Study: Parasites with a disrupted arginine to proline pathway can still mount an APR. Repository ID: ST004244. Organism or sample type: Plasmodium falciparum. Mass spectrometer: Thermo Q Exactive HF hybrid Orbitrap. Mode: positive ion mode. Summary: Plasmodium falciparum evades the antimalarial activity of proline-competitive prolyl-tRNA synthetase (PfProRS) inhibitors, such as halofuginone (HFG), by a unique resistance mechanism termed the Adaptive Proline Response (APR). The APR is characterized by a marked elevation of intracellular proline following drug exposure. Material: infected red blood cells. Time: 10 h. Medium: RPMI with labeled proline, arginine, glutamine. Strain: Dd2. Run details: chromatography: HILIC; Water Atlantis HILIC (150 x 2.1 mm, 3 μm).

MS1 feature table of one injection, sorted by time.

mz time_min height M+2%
154.042 3.31 7.2e5 -
657.202 3.31 7.0e5 -
74.574 3.31 5.0e5 -
154.044 3.31 4.8e5 -
167.293 3.31 4.5e5 -
74.574 3.31 4.3e5 -
74.352 3.33 1.5e6 -
74.464 3.33 4.9e5 -
141.000 3.35 6.6e5 -
118.065 3.36 6.3e5 -
158.027 3.36 1.5e6 -
216.085 3.36 9.1e5 -
74.463 3.37 4.7e5 -
653.142 3.38 1.7e6 -
666.132 3.38 7.8e5 -
196.170 3.39 3.2e6 -
100.076 3.39 3.3e6 -
158.027 3.40 1.0e6 -
186.222 3.40 3.5e6 -
74.352 3.40 1.3e6 -
668.146 3.40 7.1e5 -
74.463 3.41 5.3e5 -
74.464 3.43 4.8e5 -
195.088 3.44 6.7e5 -
196.170 3.44 3.2e6 -
141.000 3.46 4.8e5 -
158.027 3.47 1.3e6 -
216.085 3.47 8.1e5 -
186.222 3.48 4.1e6 -
100.076 3.48 3.2e6 -
197.173 3.48 5.1e5 -
74.464 3.48 4.4e5 -
118.065 3.49 5.6e5 -
195.088 3.51 7.1e5 -
114.091 3.51 6.3e5 -
158.027 3.51 1.2e6 -
100.075 3.52 3.4e6 -
196.169 3.52 3.3e6 -
74.352 3.52 1.2e6 -
667.140 3.52 9.5e5 -
114.091 3.53 3.0e6 -
197.173 3.55 4.4e5 -
199.188 3.55 6.4e5 -
158.027 3.56 1.3e6 -
74.352 3.57 7.8e5 -
100.076 3.58 3.4e6 -
74.352 3.58 1.1e6 -
196.170 3.58 3.7e6 -
118.065 3.58 6.8e5 -
199.188 3.58 6.6e5 -
102.128 3.59 4.2e5 -
196.170 3.61 3.5e6 -
100.075 3.62 3.5e6 -
187.225 3.64 7.5e5 -
100.075 3.64 3.6e6 -
102.128 3.65 4.7e5 -
158.027 3.65 1.2e6 -
141.000 3.65 4.8e5 -
115.095 3.66 2.3e6 -
195.088 3.67 9.6e5 -
250.987 3.68 5.9e5 -
102.128 3.68 4.9e5 -
187.225 3.68 9.2e5 -
216.085 3.71 8.0e5 -
118.065 3.73 6.2e5 -
115.095 3.73 2.3e6 -
250.987 3.73 7.9e5 -
100.076 3.75 3.9e6 -
199.188 3.75 6.7e5 -
102.128 3.76 4.4e5 -
194.154 3.76 4.1e5 -
216.085 3.76 7.7e5 -
158.027 3.76 1.2e6 -
250.987 3.77 1.1e6 -
196.170 3.79 3.5e6 1
195.088 3.79 9.8e5 -
250.987 3.79 1.2e6 -
125.090 3.82 1.5e6 -
100.076 3.82 3.7e6 -
124.039 3.83 6.8e5 -
158.027 3.83 1.3e6 -
125.090 3.84 1.5e6 -
100.075 3.85 3.5e6 -
199.188 3.85 6.7e5 -
250.987 3.86 1.3e6 -
125.090 3.86 1.4e6 -
100.075 3.87 3.8e6 -
195.088 3.87 9.9e5 -
187.225 3.89 1.1e6 -
199.188 3.90 6.8e5 -
194.154 3.90 4.2e5 -
114.091 3.90 3.9e6 -
141.000 3.91 5.2e5 -
250.987 3.92 1.5e6 -
125.090 3.92 1.5e6 -
118.065 3.93 6.1e5 -
151.096 3.94 4.2e5 -
250.987 3.95 1.3e6 -
199.188 3.95 6.6e5 -
632.170 3.97 1.4e6 -
250.987 3.98 1.4e6 -
685.173 3.98 1.0e6 31
141.000 3.98 4.9e5 -
196.170 3.99 3.6e6 -
195.088 3.99 9.1e5 -
692.227 4.00 1.5e6 10
745.231 4.00 1.1e6 -
125.091 4.00 1.3e6 -
100.076 4.02 3.5e6 -
195.088 4.02 8.1e5 -
151.096 4.04 1.5e6 -
158.027 4.04 1.3e6 -
118.065 4.04 6.0e5 -
250.987 4.05 1.5e6 -
141.000 4.05 4.4e5 -
195.088 4.06 7.9e5 -
187.225 4.07 1.7e6 -
151.096 4.07 1.6e6 -
100.076 4.09 3.1e6 -
114.092 4.09 8.9e5 -
279.093 4.11 1.0e6 -
177.043 4.11 4.2e5 -
151.096 4.11 1.5e6 -
187.225 4.13 1.8e6 -
100.076 4.14 3.4e6 -
194.067 4.14 1.8e6 -
151.096 4.14 1.4e6 -
199.189 4.14 6.6e5 -
265.003 4.14 6.4e5 -
158.027 4.15 1.3e6 -
196.170 4.16 3.6e6 -
100.076 4.16 3.4e6 -
194.067 4.16 1.8e6 -
177.043 4.17 5.1e5 -
141.000 4.18 5.7e5 -
250.987 4.18 1.5e6 -
118.065 4.19 6.0e5 -
196.170 4.20 3.3e6 -
279.093 4.20 1.1e6 -
139.050 4.20 8.7e5 -
195.088 4.20 7.7e5 -
100.076 4.22 3.2e6 -
194.067 4.22 7.7e5 -
158.027 4.22 1.5e6 -
114.091 4.23 4.8e5 -
139.050 4.24 9.4e5 -
664.197 4.24 6.3e5 -
121.040 4.24 6.2e5 -
179.040 4.24 5.5e5 -
685.173 4.24 5.5e5 32
130.159 4.24 5.3e5 -
195.088 4.24 6.6e5 -
141.000 4.25 4.9e5 -
125.090 4.26 1.2e6 -
139.050 4.26 9.1e5 -
177.043 4.26 5.3e5 -
618.155 4.27 3.4e6 7
196.170 4.27 3.2e6 -
671.158 4.27 1.6e6 31
654.132 4.28 2.6e6 29
187.225 4.28 2.9e6 -
177.043 4.28 5.3e5 -
718.167 4.29 6.5e5 -
195.123 4.29 7.6e5 -
130.159 4.30 7.3e5 -
717.163 4.30 1.5e6 -
216.085 4.30 1.0e6 -
196.170 4.31 3.3e6 -
664.160 4.31 2.4e6 9
700.137 4.31 9.4e5 -
719.159 4.31 4.6e5 -
177.043 4.33 5.3e5 -
158.027 4.33 1.7e6 -
141.000 4.33 6.1e5 -
130.159 4.34 8.3e5 -
141.000 4.36 6.3e5 -
118.065 4.36 7.4e5 -
100.076 4.36 2.9e6 -
202.216 4.36 4.1e5 -
130.159 4.37 1.0e6 -
196.170 4.37 3.0e6 -
196.170 4.39 3.1e6 -
703.184 4.39 2.3e6 29
177.043 4.39 6.2e5 -
118.065 4.40 8.8e5 -
686.157 4.40 4.7e5 -
158.027 4.41 2.1e6 -
216.085 4.41 1.3e6 -
141.000 4.41 7.6e5 -
684.142 4.42 4.3e5 -
314.091 4.43 3.1e6 -
195.123 4.43 2.5e6 2
648.165 4.43 7.8e5 -
202.216 4.43 4.7e5 -
250.987 4.43 1.2e6 -
136.062 4.43 6.6e5 -
100.076 4.44 3.1e6 -
118.065 4.44 9.3e5 -
158.027 4.46 2.3e6 -
196.170 4.46 3.3e6 -
141.000 4.46 8.4e5 -
100.076 4.47 3.2e6 -
130.159 4.47 1.6e6 -
202.216 4.47 5.2e5 -
100.076 4.48 3.1e6 -
118.065 4.48 1.1e6 -
141.000 4.48 7.8e5 -
130.159 4.50 1.7e6 -
100.076 4.50 3.1e6 -
141.000 4.50 8.4e5 -
130.159 4.51 2.0e6 -
125.090 4.51 1.0e6 -
196.169 4.53 3.3e6 -
100.075 4.53 3.3e6 -
141.000 4.53 9.0e5 -
100.076 4.53 3.1e6 -
125.091 4.53 9.5e5 -
118.065 4.54 1.1e6 -
202.216 4.54 6.3e5 -
141.000 4.54 9.2e5 -
202.216 4.56 6.4e5 -
118.065 4.56 1.1e6 -
100.076 4.57 3.3e6 -
141.000 4.57 9.9e5 -
199.189 4.57 5.9e5 -
158.027 4.57 2.7e6 -
100.076 4.58 2.7e6 -
125.091 4.59 8.2e5 -
118.065 4.60 1.2e6 -
141.000 4.60 8.7e5 -
158.027 4.61 2.7e6 -
216.085 4.61 1.5e6 -
196.170 4.62 3.1e6 -
130.159 4.62 2.8e6 -
250.987 4.62 1.0e6 -
80.948 4.62 4.2e5 -
202.216 4.63 9.3e5 -
163.133 4.63 4.0e5 -
141.000 4.64 1.0e6 -
196.170 4.64 3.0e6 -
199.188 4.64 6.6e5 -
118.065 4.65 1.2e6 -
158.027 4.65 2.9e6 -
130.159 4.66 2.9e6 -
550.628 4.67 7.0e5 7
202.216 4.67 9.3e5 -
216.085 4.68 1.7e6 -
141.000 4.69 9.9e5 -
195.088 4.69 7.3e5 -
625.518 4.69 5.8e5 -
158.027 4.70 2.9e6 -
202.216 4.70 1.0e6 -
100.076 4.70 2.8e6 -
216.085 4.70 1.5e6 -
196.170 4.72 3.1e6 -
599.503 4.72 1.7e6 -
139.050 4.72 8.3e5 -
130.050 4.72 5.0e5 -
118.065 4.72 1.2e6 -
214.085 4.73 5.1e5 -
601.519 4.73 4.1e6 -
573.487 4.74 7.2e5 -
339.289 4.74 4.6e5 -
135.067 4.76 4.6e5 -
158.027 4.76 3.0e6 -
313.273 4.77 1.9e6 -
225.098 4.77 1.0e6 -
575.503 4.77 2.5e6 -
186.217 4.77 5.7e5 -
100.076 4.77 3.0e6 -
158.027 4.78 2.8e6 -
144.982 4.78 6.1e5 -
577.518 4.78 3.3e6 9
196.170 4.78 3.0e6 -
118.065 4.78 1.2e6 -
326.377 4.79 7.2e5 -
100.076 4.79 3.0e6 -
549.488 4.79 4.0e5 -
130.159 4.80 4.1e6 -
118.065 4.80 1.0e6 -
242.284 4.80 8.2e5 -
255.279 4.80 2.4e6 -
202.216 4.80 1.9e6 -
158.027 4.81 3.2e6 -
141.000 4.81 1.1e6 -
100.076 4.81 2.9e6 -
361.365 4.81 1.8e6 -
186.217 4.81 8.4e5 -
298.346 4.81 8.2e5 -
118.065 4.82 1.2e6 -
366.291 4.82 5.3e5 -
83.081 4.82 4.9e5 -
256.299 4.82 4.1e5 -
196.170 4.83 3.5e6 -
270.315 4.84 4.8e5 -
100.075 4.84 2.9e6 -
358.331 4.84 6.2e5 -
125.090 4.84 5.3e5 -
441.289 4.84 5.0e5 -
286.273 4.84 5.0e5 -
198.185 4.85 4.0e6 -
338.260 4.85 9.0e5 32
76.073 4.85 7.4e5 -
91.054 4.85 6.4e5 -
76.074 4.85 6.0e5 -
501.053 4.85 5.5e5 -
216.085 4.86 1.6e6 -
374.341 4.86 1.0e6 -
213.232 4.87 1.0e6 -
144.982 4.87 8.1e5 -
320.294 4.87 7.7e5 -
202.216 4.87 2.9e6 -
330.299 4.87 2.3e6 -
177.043 4.87 6.4e5 -
300.289 4.88 3.6e6 7
368.424 4.88 3.5e6 4
239.149 4.88 1.1e6 -
228.268 4.88 5.2e5 -
187.219 4.89 7.9e5 -
376.356 4.89 4.5e5 -
196.169 4.90 2.7e6 -
272.294 4.90 7.9e5 -
168.065 4.90 9.9e5 -
198.185 4.91 4.0e6 -
358.367 4.91 3.7e6 -
244.263 4.91 3.3e6 -
164.056 4.91 1.6e6 -
242.284 4.91 1.4e6 -
144.982 4.91 9.8e5 -
348.325 4.91 9.5e5 -
150.055 4.91 6.6e5 -
179.040 4.91 6.5e5 -
318.278 4.93 2.1e6 -
187.144 4.93 5.7e5 -
100.076 4.94 2.8e6 -
158.027 4.94 2.7e6 -
141.000 4.94 9.6e5 -
131.162 4.94 8.4e5 -
198.185 4.95 4.2e6 -
196.170 4.95 2.8e6 -
137.046 4.95 2.4e6 -
164.057 4.95 1.8e6 -
168.065 4.95 1.2e6 -
118.065 4.95 1.0e6 -
150.055 4.95 6.6e5 -
146.980 4.96 5.1e5 -
158.027 4.97 2.2e6 -
118.065 4.97 1.0e6 -
138.049 4.97 4.4e5 -
158.027 4.98 2.4e6 -
141.000 4.98 8.8e5 -
144.982 4.98 1.6e6 -
164.056 4.98 1.0e6 -
146.980 4.98 7.2e5 -
102.128 4.98 4.1e5 -
196.170 4.99 2.8e6 -
198.185 5.00 4.2e6 -
158.096 5.00 5.3e5 -
100.075 5.00 2.9e6 -
144.982 5.00 9.8e5 -
138.043 5.00 7.8e5 -
196.170 5.01 2.7e6 -
165.113 5.01 7.6e5 -
187.225 5.02 1.1e6 -
138.043 5.03 1.3e6 -
141.000 5.04 8.2e5 -
100.075 5.05 2.6e6 -
130.159 5.05 1.3e6 -
118.065 5.05 8.2e5 -
198.185 5.05 3.8e6 -
165.113 5.05 9.0e5 -
102.128 5.05 5.0e5 -
118.065 5.06 8.8e5 -
141.000 5.06 7.7e5 -
138.043 5.07 8.0e5 -
100.075 5.08 2.6e6 -
340.046 5.08 1.7e6 -
713.065 5.08 1.2e6 -
177.043 5.08 8.0e5 -
179.040 5.08 7.4e5 -
285.046 5.08 6.3e5 -
709.071 5.08 5.6e5 -
287.043 5.08 4.2e5 -
165.113 5.09 9.4e5 -
130.159 5.09 7.6e5 -
442.059 5.09 4.2e5 -
141.000 5.09 7.2e5 -
283.049 5.09 4.2e5 -
446.053 5.09 1.2e6 -
444.056 5.09 1.1e6 -
499.056 5.09 7.6e5 -
497.059 5.09 5.6e5 -
717.059 5.10 6.2e5 -
158.027 5.11 1.8e6 -
138.049 5.11 6.6e5 -
187.225 5.11 4.9e5 -
100.076 5.12 2.6e6 -
196.170 5.12 2.5e6 -
143.118 5.12 9.4e5 -
130.159 5.12 4.7e5 -
